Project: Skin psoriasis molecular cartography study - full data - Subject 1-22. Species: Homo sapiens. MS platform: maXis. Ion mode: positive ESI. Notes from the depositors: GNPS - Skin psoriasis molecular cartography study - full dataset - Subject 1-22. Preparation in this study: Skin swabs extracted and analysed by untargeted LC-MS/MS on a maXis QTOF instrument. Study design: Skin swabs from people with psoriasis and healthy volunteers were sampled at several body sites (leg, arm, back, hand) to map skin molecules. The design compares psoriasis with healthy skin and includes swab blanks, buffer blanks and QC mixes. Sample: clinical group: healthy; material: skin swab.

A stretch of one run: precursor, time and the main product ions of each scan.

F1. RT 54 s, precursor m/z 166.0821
102.9729   38
107.0489   88
120.0804   999
121.0847   132
149.0627   56

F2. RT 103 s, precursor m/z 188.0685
143.0734   172
146.0568   141
180.0108   166
183.0222   141
184.1391   34
188.0715   999

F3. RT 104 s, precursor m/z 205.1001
118.0579   24
144.0417   32
144.0775   23
145.0498   24
146.0593   59
147.0658   33
148.0670   32
159.0897   24
160.0791   27
171.1066   20
188.0692   999
189.0733   252
205.0971   190

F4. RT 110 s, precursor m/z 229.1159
110.1034   181
118.0857   314
183.0870   77
183.1133   919
184.1166   169
185.1591   181
211.1093   250
229.1160   999

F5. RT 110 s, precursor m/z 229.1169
118.0820   231
152.0102   139
155.1158   167
168.0363   160
181.9470   146
183.1154   999
187.9863   131
204.9648   195
206.0902   75
211.1032   210
211.1422   110

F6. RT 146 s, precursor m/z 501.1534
140.0703   155
199.0439   222
281.1235   176
301.0942   173
304.1815   187
311.0339   184
315.0942   124
352.1288   138
357.0415   155
383.1707   388
429.0658   180
432.9229   134
469.0417   39
501.1547   999

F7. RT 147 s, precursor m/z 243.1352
86.0913   231
129.0638   387
132.1033   581
143.1008   381
143.9923   250
167.1059   343
197.1274   999
198.1314   618
224.9759   337
225.1259   137

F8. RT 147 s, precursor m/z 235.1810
86.0982   259
117.9974   71
192.9423   84
193.9732   112
207.9986   116
229.9933   27
231.9324   93
235.1824   999

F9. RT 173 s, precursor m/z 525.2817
140.0574   33
219.1060   70
257.0196   94
283.1506   122
303.0550   108
309.0428   143
315.1428   30
323.1340   57
368.9740   124
384.9161   75
402.1004   49
445.0469   71
463.0160   59
498.1955   49
499.0025   57
505.3101   87
505.3538   56
523.2603   59
525.2868   999

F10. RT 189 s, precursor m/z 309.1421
173.1108   180
181.0448   143
187.0549   89
226.2257   31
251.1288   115
289.1593   180
291.1273   94
309.1458   999

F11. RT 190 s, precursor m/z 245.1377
107.0869   135
125.0966   145
183.0946   103
189.1139   152
190.1033   160
227.1290   86
245.1352   999

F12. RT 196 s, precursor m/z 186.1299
97.0514   268
138.0576   385
145.1004   397
163.1171   999
164.1178   146
177.0112   54
181.1260   911
181.9447   284
186.1268   535

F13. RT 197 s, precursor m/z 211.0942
149.0557   256
211.0931   999

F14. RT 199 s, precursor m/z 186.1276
79.0209   357
107.0870   224
117.9816   159
163.1143   999
164.1204   167
165.0296   114
181.0256   205
181.1240   319
182.1234   190

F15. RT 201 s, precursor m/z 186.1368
103.0563   168
107.0506   70
119.9787   135
135.0377   170
142.1213   188
145.1016   173
163.1130   999
164.1154   247
181.0147   87
181.1245   125
181.9509   168
182.1268   57

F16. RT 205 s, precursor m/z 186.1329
101.0419   282
109.0988   177
116.9427   75
144.0911   211
162.9160   92
163.1151   999
164.1094   173
181.1251   883

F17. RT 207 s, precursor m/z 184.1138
113.9640   126
138.1311   98
139.8484   53
141.9561   151
143.0883   75
145.1024   117
156.1343   176
159.9748   371
161.0987   999
163.1110   220
179.1044   304
184.1166   979

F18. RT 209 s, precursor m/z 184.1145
81.0678   61
95.0140   132
145.1013   141
156.1399   288
159.9708   121
161.0980   533
161.9675   72
162.1010   65
163.1090   126
179.1151   212
181.1277   63
184.1171   999

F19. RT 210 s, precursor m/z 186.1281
99.0581   144
109.0649   135
121.0981   153
126.0517   88
127.0351   112
127.0937   256
141.9545   128
147.0283   108
161.1026   47
162.1358   121
163.0274   88
163.1162   768
177.0131   245
181.1270   321
186.1291   999

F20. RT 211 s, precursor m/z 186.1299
107.0836   247
127.0969   191
143.9986   280
145.1026   261
151.1147   318
163.1165   527
168.0643   224
169.0877   285
177.0093   294
181.1132   140
182.1277   238
186.1273   999

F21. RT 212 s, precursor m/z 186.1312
79.0178   59
83.0879   59
119.9731   101
145.1046   64
159.0093   86
161.9732   75
163.1144   999
169.1169   21
171.0955   88
181.1201   404
182.1249   34
186.1337   349

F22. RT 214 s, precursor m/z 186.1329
75.0223   61
99.0451   94
107.0549   52
127.0930   92
145.1046   65
146.1076   63
163.1135   999
163.9384   109
164.1168   138
167.1012   61
181.1236   142
186.1298   669

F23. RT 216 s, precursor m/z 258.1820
142.0894   153
173.0976   316
187.1080   116
213.1266   426
216.1519   101
225.1474   98
236.9123   78
239.1113   249
240.1594   197
258.1834   999

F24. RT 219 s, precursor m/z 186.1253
107.0507   147
119.9766   102
127.0991   77
145.1023   387
163.1132   999
164.1182   615
177.0142   112
179.0395   263
181.1230   756

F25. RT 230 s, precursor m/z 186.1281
93.0348   52
103.0591   35
127.0919   103
145.1019   63
146.1014   27
162.1018   28
163.1138   999
163.1487   33
164.1129   62
165.1102   41
171.1032   41
181.1252   250
182.1225   53
186.1304   624

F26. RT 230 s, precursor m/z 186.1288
86.1065   62
118.9665   59
123.0774   75
127.0940   48
128.0751   48
143.0817   23
145.1040   50
146.1035   51
163.1141   999
164.1152   181
181.0172   50
181.1239   436
182.1277   166
186.1286   853

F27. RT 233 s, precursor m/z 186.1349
85.0265   77
123.0610   26
127.0945   110
141.9533   59
145.1021   142
146.1080   25
163.1140   999
163.9454   49
164.1128   120
165.1147   145
167.1137   117
181.1227   334
181.9494   92
182.1217   54

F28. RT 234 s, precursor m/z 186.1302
85.0641   71
111.0436   58
121.0632   51
127.0941   89
135.0904   76
145.1061   227
146.1053   48
154.1903   33
163.1175   678
164.1120   32
165.1147   52
167.0396   22
179.9938   31
181.1273   387
182.1311   86
186.1312   999

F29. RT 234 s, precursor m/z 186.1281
79.0185   58
99.0617   87
127.0896   49
145.1087   105
146.1046   40
163.1144   999
164.1142   78
166.8886   49
181.1249   437
182.1233   104
184.1121   61
186.1294   675

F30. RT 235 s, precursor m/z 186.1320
89.0412   69
117.0736   73
128.1012   69
129.9704   52
144.9924   74
145.1027   129
146.1033   183
147.1041   62
151.0375   66
163.1112   804
163.9435   59
164.1156   119
169.1213   69
177.0241   74
181.1220   449
186.1316   999

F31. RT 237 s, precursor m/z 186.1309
89.0400   47
107.0503   122
121.1065   80
145.1048   196
147.0857   64
148.0800   87
151.9745   46
159.0081   65
163.1150   999
164.1157   205
165.1112   57
174.8721   37
181.1222   490
181.9513   45
186.1303   732

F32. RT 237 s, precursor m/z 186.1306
93.0343   97
127.0983   189
145.1103   81
163.1144   999
164.1176   348
168.1129   67
181.1210   251
181.9448   67
186.1297   770

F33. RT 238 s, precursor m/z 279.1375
95.0683   99
116.0012   71
153.0979   69
181.0856   105
193.1208   109
217.0677   71
223.0789   115
224.9436   130
225.0852   132
235.0799   319
236.0854   27
237.0946   178
253.0683   118
279.1333   999

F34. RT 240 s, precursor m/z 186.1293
83.0819   59
89.0452   53
93.0376   62
97.0464   30
127.0916   96
145.1051   116
159.0099   41
163.0671   47
163.1145   903
163.9624   39
164.1123   75
165.1168   42
168.1418   37
169.0886   48
180.0147   58
181.1245   243
182.1252   48
186.1295   999

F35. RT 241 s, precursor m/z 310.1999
207.1324   73
262.1357   87
264.0756   115
292.1850   49
308.2665   113
310.1975   999

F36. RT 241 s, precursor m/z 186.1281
93.0363   60
127.0905   243
145.1061   97
147.0990   53
163.1149   999
164.1115   125
181.1248   310
181.9577   59
182.1236   100
186.1275   610

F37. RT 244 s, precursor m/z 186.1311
93.0366   72
102.9655   48
104.0660   39
108.0898   60
110.0662   49
121.0663   84
127.0950   47
140.9937   47
145.1046   261
163.1148   999
163.9428   22
164.1171   151
165.1153   51
168.1133   58
179.9964   45
181.1233   409
182.1278   63
183.1345   54
186.1298   839

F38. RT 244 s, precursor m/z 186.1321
75.0238   29
99.0676   48
115.0580   39
124.0849   30
127.0885   79
141.9609   29
145.1047   128
149.1311   44
163.1142   999
164.0741   24
164.1118   83
165.1070   30
167.1033   25
169.1176   23
181.1232   297
182.1282   58
186.1303   663

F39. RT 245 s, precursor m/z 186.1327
93.0381   41
108.0465   48
113.9632   55
115.0598   37
127.0993   51
145.0975   34
163.1133   999
163.9390   35
164.1152   265
167.1138   86
170.0772   28
181.1261   340
182.1203   38
183.1273   48
186.1302   565

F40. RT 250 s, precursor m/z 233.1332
91.0569   572
105.0726   490
111.1226   563
117.0701   999
165.0204   536
203.0827   327

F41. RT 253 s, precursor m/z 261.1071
214.2211   125
244.1206   108
256.9337   36
261.1068   999

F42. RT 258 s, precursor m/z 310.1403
99.0423   74
148.1110   178
154.0950   34
265.0002   26
274.0515   19
286.9213   28
289.1635   67
310.1439   999

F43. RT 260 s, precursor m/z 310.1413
148.1100   363
157.0482   65
197.2246   45
245.1836   46
267.0889   45
275.1989   47
277.2202   52
310.1375   999

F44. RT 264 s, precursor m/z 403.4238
123.1156   22
171.1362   28
187.0334   21
202.2164   999
203.2204   193
204.2316   35
253.1175   22
257.9241   21
375.1759   22
388.2145   27
403.4260   219

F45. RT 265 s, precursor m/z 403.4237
167.1077   57
181.0503   32
184.2021   64
202.2159   999
203.2179   171
225.2061   27
227.0783   50
228.9736   35
245.1344   33
268.0730   48
271.1046   26
312.2012   26
373.9682   40
403.4229   243

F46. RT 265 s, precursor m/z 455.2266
189.1082   95
199.1030   114
203.0322   78
224.1565   63
238.8718   86
245.1329   72
267.1170   45
277.0962   73
279.1212   59
323.1924   72
365.0733   112
375.1807   76
396.1185   83
412.9953   94
435.3336   26
450.1556   32
453.2043   23
455.2294   999

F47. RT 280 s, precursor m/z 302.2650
94.0595   177
95.0899   163
112.0711   39
125.8295   119
169.0867   158
175.0825   196
223.2247   172
229.0419   163
236.2402   338
236.2908   58
239.0675   111
245.0596   155
249.2242   91
259.1314   80
264.2187   36
266.2441   999
267.1964   89
267.2347   116
267.9892   53
284.2643   166
285.2114   144
285.2614   160

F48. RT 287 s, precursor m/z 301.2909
183.1726   22
240.2323   999
241.2357   183

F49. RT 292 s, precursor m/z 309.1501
93.0646   398
115.0770   390
118.0696   495
123.1201   544
132.0521   471
133.0633   406
137.0436   495
143.0821   382
147.0444   317
154.0574   447
162.0669   739
163.0765   999
165.0648   447
181.0605   325
181.1122   398
184.0773   390
194.1257   455
221.0557   552
235.0695   829
236.0750   536
249.1278   634
268.1166   463

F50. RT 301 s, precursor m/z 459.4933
97.0639   37
167.1014   31
191.0702   34
203.9487   28
230.2068   29
230.2463   999
231.2504   101
255.1653   38
316.1975   37
351.0795   41
361.2014   25
403.2867   23
403.8187   32
427.1065   30
441.3058   29
443.3288   27
445.2866   23
459.4912   350

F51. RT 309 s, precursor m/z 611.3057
140.0802   87
183.0414   175
197.0772   109
211.0945   144
211.1262   92
213.1082   74
287.1695   61
292.0097   144
329.2039   126
330.9859   74
374.0887   120
381.1987   100
385.2190   68
412.2240   76
423.1975   257
438.2171   142
442.2225   61
448.8157   105
565.2100   144
570.8777   68
595.3066   122
611.3059   999

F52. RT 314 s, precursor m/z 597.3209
133.0815   149
161.0853   137
163.0463   103
211.0991   87
238.9795   83
249.0816   103
261.1470   54
311.1485   77
313.1408   117
409.1969   109
409.2325   127
410.0408   85
410.2590   97
415.2480   66
439.2267   79
459.1926   87
488.0526   129
575.0775   70
577.3552   75
593.5500   70
595.3619   121
597.3255   999

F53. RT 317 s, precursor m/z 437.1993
245.1148   93
253.1108   50
268.0481   49
304.9344   52
409.1855   76
435.1620   55
435.2954   186
437.1944   999

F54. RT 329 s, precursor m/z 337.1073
165.0592   74
172.0833   84
234.9305   83
242.0835   71
249.1780   62
296.1571   157
299.1629   69
337.1053   999

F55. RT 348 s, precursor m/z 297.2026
173.1305   907
233.1900   666
237.1099   907
239.2277   925
240.0780   370
255.0219   758
257.3009   203
261.0650   611
278.2516   870
295.1724   999
295.2162   500

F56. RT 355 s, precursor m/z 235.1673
179.1017   999
190.0158   543
194.9444   608
217.1074   597
219.1447   456

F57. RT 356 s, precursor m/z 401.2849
109.1094   87
171.1348   85
201.9324   34
211.2015   49
225.1100   54
270.0711   56
276.1555   109
283.1764   93
296.2966   460
297.2997   78
297.9506   78
298.3004   105
329.1666   102
334.3132   93
355.1190   75
399.1798   641
399.3689   54
401.2863   999

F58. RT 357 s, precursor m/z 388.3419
105.0689   105
132.1020   204
177.0876   143
239.1299   190
246.0801   118
259.0108   132
261.0323   143
283.2595   539
284.2548   256
287.0167   132
327.1068   105
388.3373   999

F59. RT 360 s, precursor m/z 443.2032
107.0479   94
118.0882   107
151.1149   95
173.0934   55
195.1261   83
254.1994   70
285.1663   95
301.0982   64
339.1555   47
362.2240   92
363.2483   99
363.3077   71
403.0121   64
441.1782   34
443.1992   999

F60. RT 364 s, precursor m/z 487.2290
91.0523   163
95.0868   151
125.0924   154
165.0881   149
209.1131   102
262.1245   121
277.2102   189
296.2991   126
315.1760   135
387.1584   116
409.1132   151
419.1708   238
420.1990   116
427.2911   98
437.1931   200
438.1933   114
442.1870   242
449.3853   116
452.2790   105
467.2968   102
485.1833   112
487.2308   999

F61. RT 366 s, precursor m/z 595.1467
149.0252   100
175.0374   47
193.0467   143
243.1834   47
255.1593   52
264.1462   47
291.2283   35
341.0612   56
342.0685   35
359.0818   44
370.2834   36
385.0917   136
386.1013   44
425.2222   40
465.2509   35
557.0083   35
577.1388   999
578.0471   50
578.1370   579
579.1432   52
579.3488   41
580.1321   41

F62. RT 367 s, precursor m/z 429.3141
103.0478   71
133.0708   87
135.1136   97
159.0765   105
272.2177   85
275.1308   91
287.1645   55
309.2143   22
309.2776   999
310.2771   251
314.7705   26
383.2605   45
400.1212   122
403.1451   122
429.3158   922

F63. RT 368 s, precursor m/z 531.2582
121.0992   86
171.0211   29
173.1287   69
202.9937   51
243.1309   59
257.2499   45
301.2831   71
310.2308   69
412.3042   38
429.2582   39
451.2998   59
451.3756   100
452.3162   55
453.3673   33
467.2717   39
479.3376   47
484.2092   60
525.2922   59
531.2543   999
